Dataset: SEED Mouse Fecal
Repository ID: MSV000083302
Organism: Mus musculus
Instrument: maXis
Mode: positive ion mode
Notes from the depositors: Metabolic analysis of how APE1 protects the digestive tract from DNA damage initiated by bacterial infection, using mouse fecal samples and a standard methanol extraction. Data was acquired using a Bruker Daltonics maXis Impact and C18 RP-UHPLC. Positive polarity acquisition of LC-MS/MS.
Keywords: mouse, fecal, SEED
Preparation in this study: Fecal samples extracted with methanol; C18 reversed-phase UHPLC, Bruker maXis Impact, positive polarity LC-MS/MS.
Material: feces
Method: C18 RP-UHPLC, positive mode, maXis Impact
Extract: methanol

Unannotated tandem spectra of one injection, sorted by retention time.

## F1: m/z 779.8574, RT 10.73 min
productMz = [123.0415, 137.0579, 175.1327, 197.0789, 209.0779, 255.1208, 389.2489, 461.2900, 490.3089, 779.8565]
height = [13, 8, 7, 10, 9, 9, 8, 8, 8, 999]

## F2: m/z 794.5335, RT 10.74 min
productMz = [123.0414, 137.0573, 181.0848, 197.0798, 209.0804, 255.1217, 483.3026, 570.3658, 679.4648, 794.5322]
height = [19, 11, 11, 15, 11, 18, 10, 16, 13, 999]

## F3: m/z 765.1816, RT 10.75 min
productMz = [117.0924, 123.0432, 197.0776, 255.1212, 329.1559, 762.4935, 762.7421, 762.9975, 763.2488, 765.1809]
height = [11, 14, 11, 12, 10, 10, 14, 13, 13, 999]

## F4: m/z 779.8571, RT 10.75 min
productMz = [123.0422, 137.0594, 181.0835, 197.0785, 255.1203, 403.2485, 409.2705, 447.2920, 606.3956, 779.8568]
height = [15, 11, 12, 13, 9, 10, 8, 9, 8, 999]

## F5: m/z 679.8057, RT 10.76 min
productMz = [380.2446, 389.2509, 409.2644, 438.2863, 447.2928, 467.3082, 467.8112, 496.3273, 525.3487, 563.3723]
height = [573, 582, 675, 999, 616, 613, 425, 633, 449, 377]

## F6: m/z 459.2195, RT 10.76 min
productMz = [123.0418, 137.0576, 181.0845, 183.0622, 195.0986, 197.0797, 255.1202, 267.1212, 269.1347, 457.3399]
height = [999, 394, 610, 455, 270, 497, 793, 279, 322, 384]

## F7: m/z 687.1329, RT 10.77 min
productMz = [123.0417, 380.2452, 438.2859, 447.2909, 467.3051, 505.3323, 621.4167, 679.4567, 685.4373, 687.1323]
height = [11, 10, 17, 16, 15, 12, 11, 13, 14, 999]

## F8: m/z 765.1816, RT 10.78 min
productMz = [123.0428, 197.0791, 255.1214, 329.1585, 447.2895, 497.3212, 505.3305, 679.4604, 762.7509, 765.1812]
height = [13, 10, 8, 9, 9, 11, 11, 8, 8, 999]

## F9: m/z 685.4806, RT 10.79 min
productMz = [389.2498, 409.2653, 438.2861, 447.2928, 467.3089, 505.3353, 563.3771, 679.4588, 682.1992, 682.4470]
height = [726, 760, 877, 999, 706, 661, 618, 776, 699, 938]

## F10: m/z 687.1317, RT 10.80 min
productMz = [389.2494, 409.2632, 438.2850, 447.2914, 467.3075, 505.3333, 621.4123, 679.4554, 685.4384, 687.1317]
height = [12, 11, 13, 15, 12, 11, 12, 12, 14, 999]

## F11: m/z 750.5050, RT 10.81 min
productMz = [117.0908, 123.0416, 195.0997, 197.0788, 237.1084, 255.1184, 403.1897, 447.2869, 475.3048, 750.5048]
height = [9, 10, 9, 11, 8, 14, 9, 9, 11, 999]

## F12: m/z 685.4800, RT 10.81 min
productMz = [380.2418, 389.2485, 409.2642, 438.2866, 447.2877, 467.3075, 496.3287, 679.4598, 682.1949, 682.4476]
height = [605, 683, 999, 745, 638, 869, 641, 711, 876, 727]

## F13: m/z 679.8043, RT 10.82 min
productMz = [117.0905, 123.0423, 380.2448, 389.2489, 409.2646, 438.2870, 447.2910, 467.3069, 496.3265, 505.3345]
height = [440, 459, 686, 557, 743, 999, 698, 867, 686, 440]

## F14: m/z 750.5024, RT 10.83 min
productMz = [117.0911, 123.0410, 197.0770, 255.1194, 329.1567, 438.2848, 447.2897, 504.3213, 621.4198, 750.5019]
height = [9, 11, 9, 8, 9, 10, 9, 7, 7, 999]

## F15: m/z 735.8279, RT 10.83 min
productMz = [123.0418, 197.0763, 237.1083, 329.1547, 453.2878, 482.3087, 686.7952, 687.1254, 687.4633, 735.8262]
height = [11, 12, 11, 12, 11, 10, 23, 33, 31, 999]

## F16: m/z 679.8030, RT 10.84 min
productMz = [123.0408, 380.2437, 389.2491, 409.2640, 438.2826, 438.7853, 447.2876, 467.3048, 496.3250, 525.3458]
height = [465, 562, 745, 776, 856, 486, 764, 999, 617, 639]

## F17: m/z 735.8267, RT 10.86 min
productMz = [123.0413, 137.0566, 197.0765, 255.1194, 409.2648, 679.4514, 686.7931, 687.1300, 687.4587, 735.8257]
height = [14, 10, 11, 10, 10, 9, 9, 17, 12, 999]

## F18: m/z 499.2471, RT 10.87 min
productMz = [123.0421, 137.0575, 179.1037, 181.0826, 195.0978, 197.0773, 209.0787, 223.0915, 237.1084, 255.1177]
height = [999, 643, 421, 664, 580, 436, 404, 483, 816, 521]

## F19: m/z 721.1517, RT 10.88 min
productMz = [123.0417, 181.0840, 197.0772, 255.1183, 718.4650, 718.7147, 718.9664, 719.2198, 719.4695, 721.1506]
height = [46, 27, 40, 26, 73, 94, 75, 40, 27, 999]

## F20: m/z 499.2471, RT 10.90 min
productMz = [123.0410, 137.0570, 179.0667, 181.0821, 193.0820, 195.0993, 197.0777, 235.1279, 237.1093, 255.1207]
height = [999, 428, 425, 658, 443, 514, 379, 384, 421, 552]

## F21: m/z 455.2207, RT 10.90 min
productMz = [121.0617, 123.0411, 137.0576, 181.0829, 193.0829, 209.0771, 221.1147, 237.1068, 267.1172, 453.2084]
height = [329, 999, 304, 468, 497, 614, 391, 306, 433, 300]

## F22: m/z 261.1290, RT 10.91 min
productMz = [259.1226, 261.1286]
height = [31, 999]

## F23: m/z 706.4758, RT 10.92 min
productMz = [123.0421, 137.0576, 195.0979, 197.0771, 255.1169, 329.1539, 385.1794, 467.3062, 496.3257, 706.4749]
height = [32, 16, 18, 26, 21, 40, 16, 20, 17, 999]

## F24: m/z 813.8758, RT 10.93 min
productMz = [117.0911, 123.0408, 137.0567, 181.0827, 197.0787, 221.1159, 237.1107, 255.1179, 295.1488, 813.8741]
height = [9, 21, 12, 11, 10, 9, 9, 11, 15, 999]

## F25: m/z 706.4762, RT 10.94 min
productMz = [123.0406, 137.0576, 197.0786, 255.1192, 329.1540, 380.2407, 409.2615, 505.3268, 525.3461, 706.4756]
height = [18, 14, 16, 15, 15, 14, 21, 16, 15, 999]

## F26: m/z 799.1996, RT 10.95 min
productMz = [123.0407, 137.0578, 175.1312, 181.0821, 195.0986, 197.0775, 209.0765, 253.1021, 797.6649, 799.1991]
height = [11, 9, 9, 13, 9, 17, 11, 8, 11, 999]

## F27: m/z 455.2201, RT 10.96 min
productMz = [123.0407, 137.0565, 181.0817, 193.0822, 197.0784, 209.0768, 223.0920, 237.1092, 267.1194, 323.1430]
height = [999, 326, 225, 449, 283, 437, 258, 364, 217, 260]

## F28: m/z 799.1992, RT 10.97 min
productMz = [123.0417, 137.0565, 195.0976, 211.0914, 253.1034, 255.1195, 461.2901, 490.3066, 797.4067, 799.1981]
height = [12, 11, 12, 8, 9, 9, 9, 9, 9, 999]

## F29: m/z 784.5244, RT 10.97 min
productMz = [123.0412, 137.0576, 181.0823, 197.0771, 255.1177, 271.1140, 329.1553, 403.1919, 447.2867, 784.5240]
height = [21, 16, 10, 13, 11, 10, 11, 13, 11, 999]

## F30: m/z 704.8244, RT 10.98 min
productMz = [123.0419, 329.1547, 389.2498, 409.2643, 438.2853, 447.2907, 467.3049, 525.3449, 621.4134, 679.4520]
height = [766, 762, 686, 827, 939, 867, 965, 786, 791, 999]

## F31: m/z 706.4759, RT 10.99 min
productMz = [389.2475, 409.2645, 438.2852, 447.2881, 467.3054, 496.3252, 505.3304, 621.4127, 679.4562, 706.4757]
height = [10, 12, 15, 12, 12, 17, 10, 12, 13, 999]

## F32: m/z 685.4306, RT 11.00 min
productMz = [123.0410, 137.0576, 181.0835, 195.0976, 209.0771, 237.1103, 255.1189, 329.1564, 683.5880, 685.4299]
height = [14, 7, 6, 7, 7, 7, 7, 7, 8, 999]

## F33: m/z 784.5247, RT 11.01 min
productMz = [122.0958, 123.0415, 137.0558, 181.0842, 195.0984, 197.0772, 209.0770, 329.1559, 526.3342, 784.5237]
height = [7, 12, 9, 8, 9, 9, 9, 9, 10, 999]

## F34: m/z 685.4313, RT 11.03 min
productMz = [123.0416, 137.0572, 181.0828, 197.0775, 209.0768, 237.1084, 329.1550, 683.3379, 683.5894, 685.4295]
height = [21, 18, 18, 20, 15, 15, 21, 13, 41, 999]

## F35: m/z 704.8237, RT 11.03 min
productMz = [380.2446, 389.2484, 409.2611, 438.2847, 447.2902, 467.3056, 496.3264, 505.3300, 525.3452, 679.4546]
height = [521, 656, 867, 733, 870, 999, 559, 716, 769, 862]

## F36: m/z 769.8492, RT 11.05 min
productMz = [123.0420, 181.0834, 195.0994, 197.0783, 255.1179, 409.2613, 562.3654, 721.1517, 766.4960, 769.8488]
height = [14, 9, 8, 11, 13, 8, 9, 10, 9, 999]

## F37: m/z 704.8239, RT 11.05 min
productMz = [380.2441, 389.2489, 409.2618, 438.2846, 447.2876, 467.3054, 496.3268, 505.3300, 525.3453, 679.4534]
height = [779, 855, 902, 999, 979, 922, 777, 712, 731, 962]

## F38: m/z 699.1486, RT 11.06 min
productMz = [380.2428, 389.2491, 409.2638, 438.2842, 438.7851, 447.2910, 467.3060, 496.3250, 525.3466, 696.6977]
height = [592, 730, 959, 999, 497, 628, 961, 752, 552, 509]

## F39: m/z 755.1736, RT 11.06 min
productMz = [123.0418, 237.1087, 255.1191, 329.1551, 453.2886, 706.1437, 706.4785, 706.8077, 707.1435, 755.1726]
height = [18, 14, 13, 13, 12, 35, 39, 33, 13, 999]

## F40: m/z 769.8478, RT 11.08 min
productMz = [123.0417, 137.0570, 195.0983, 197.0771, 209.0767, 211.0933, 255.1194, 329.1540, 533.3433, 769.8487]
height = [10, 13, 8, 10, 12, 10, 9, 9, 8, 999]

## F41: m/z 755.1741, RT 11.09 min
productMz = [123.0416, 197.0783, 237.1064, 409.2201, 482.3071, 706.1442, 706.4738, 706.8146, 707.1439, 755.1731]
height = [13, 14, 14, 10, 11, 12, 26, 23, 15, 999]

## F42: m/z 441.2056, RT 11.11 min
productMz = [123.0413, 137.0562, 181.0822, 183.0618, 193.0829, 195.0965, 197.0767, 209.0777, 237.1073, 255.1190]
height = [999, 361, 609, 342, 314, 299, 350, 432, 557, 330]

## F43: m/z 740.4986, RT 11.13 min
productMz = [123.0417, 137.0577, 181.0812, 197.0787, 209.0787, 329.1565, 351.1734, 385.1790, 403.1887, 740.4982]
height = [27, 16, 17, 23, 14, 22, 16, 15, 17, 999]

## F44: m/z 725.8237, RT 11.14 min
productMz = [123.0412, 255.1184, 685.4288, 686.4340, 706.1434, 706.4766, 722.2209, 722.4676, 722.7236, 725.8229]
height = [29, 28, 100, 53, 31, 40, 62, 53, 63, 999]

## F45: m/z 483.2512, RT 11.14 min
productMz = [123.0419, 181.0827, 183.0612, 193.0835, 195.0988, 209.0770, 221.1129, 223.0933, 235.1279, 237.1090]
height = [999, 557, 361, 407, 336, 463, 341, 407, 345, 532]

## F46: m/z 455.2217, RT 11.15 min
productMz = [123.0421, 137.0572, 179.0676, 181.0822, 193.0815, 195.0974, 209.0766, 223.0927, 267.1197, 323.1442]
height = [999, 457, 332, 415, 524, 421, 814, 421, 381, 386]

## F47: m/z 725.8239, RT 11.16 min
productMz = [123.0410, 409.2646, 438.2836, 685.4293, 686.4333, 706.4722, 722.2228, 722.4730, 722.7194, 725.8229]
height = [24, 15, 19, 58, 38, 16, 38, 34, 25, 999]

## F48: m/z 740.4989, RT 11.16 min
productMz = [123.0411, 195.0978, 197.0769, 209.0786, 237.1088, 255.1198, 329.1540, 431.2788, 438.2848, 740.4980]
height = [23, 13, 13, 16, 13, 13, 14, 14, 13, 999]

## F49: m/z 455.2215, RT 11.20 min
productMz = [123.0410, 137.0558, 181.0824, 193.0816, 197.0783, 209.0793, 223.0929, 237.1097, 325.1581, 453.2408]
height = [999, 263, 491, 452, 335, 785, 349, 348, 265, 270]

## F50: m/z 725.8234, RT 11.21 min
productMz = [123.0415, 409.2631, 438.2882, 467.3052, 496.3225, 685.4311, 686.4323, 722.4702, 722.7228, 725.8231]
height = [10, 12, 11, 15, 11, 22, 10, 10, 10, 999]

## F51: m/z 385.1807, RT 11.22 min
productMz = [123.0408, 137.0558, 138.0645, 181.0829, 183.0618, 195.0977, 253.1011, 255.1199, 383.1982, 385.1813]
height = [676, 245, 211, 369, 545, 258, 192, 999, 210, 191]

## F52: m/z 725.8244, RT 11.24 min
productMz = [389.2483, 409.2640, 438.2845, 447.2895, 467.3054, 496.3228, 525.3483, 679.4559, 685.4273, 725.8236]
height = [10, 11, 20, 11, 13, 14, 10, 10, 14, 999]

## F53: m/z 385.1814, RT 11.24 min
productMz = [121.0637, 123.0417, 137.0560, 179.1041, 181.0830, 183.0613, 193.0824, 197.0779, 237.1092, 255.1197]
height = [428, 757, 254, 170, 415, 633, 203, 293, 277, 999]

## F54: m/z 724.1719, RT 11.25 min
productMz = [409.2659, 438.2826, 447.2916, 467.3051, 496.3246, 505.3303, 525.3465, 685.4338, 722.2176, 722.4700]
height = [892, 956, 774, 999, 721, 719, 739, 894, 749, 867]

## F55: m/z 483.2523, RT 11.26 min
productMz = [123.0414, 179.0672, 181.0821, 193.0830, 195.1001, 209.0775, 223.0948, 237.1090, 277.1395, 481.2396]
height = [999, 366, 630, 456, 366, 461, 430, 558, 379, 371]

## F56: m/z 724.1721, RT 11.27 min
productMz = [389.2493, 409.2643, 438.2839, 447.2891, 467.3071, 496.3246, 525.3485, 554.3693, 679.4537, 685.4297]
height = [517, 717, 687, 562, 999, 715, 518, 494, 550, 704]

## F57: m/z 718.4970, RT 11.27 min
productMz = [117.0916, 380.2424, 389.2502, 409.2635, 438.2836, 447.2895, 467.3053, 496.3291, 525.3456, 554.3669]
height = [477, 477, 610, 836, 959, 560, 999, 681, 638, 549]

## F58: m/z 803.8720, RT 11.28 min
productMz = [99.0812, 123.0409, 137.0560, 181.0831, 195.0969, 197.0777, 211.0933, 311.1445, 801.3722, 803.8718]
height = [12, 18, 15, 17, 11, 19, 11, 11, 12, 999]

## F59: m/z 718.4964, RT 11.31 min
productMz = [123.0416, 380.2445, 389.2505, 409.2632, 438.2866, 447.2903, 467.3063, 496.3249, 496.8282, 525.3457]
height = [584, 699, 622, 907, 935, 663, 999, 816, 509, 790]

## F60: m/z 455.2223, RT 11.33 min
productMz = [123.0423, 137.0567, 181.0837, 193.0829, 195.0982, 197.0772, 207.0980, 209.0790, 237.1090, 255.1171]
height = [999, 663, 305, 319, 386, 324, 303, 975, 331, 338]
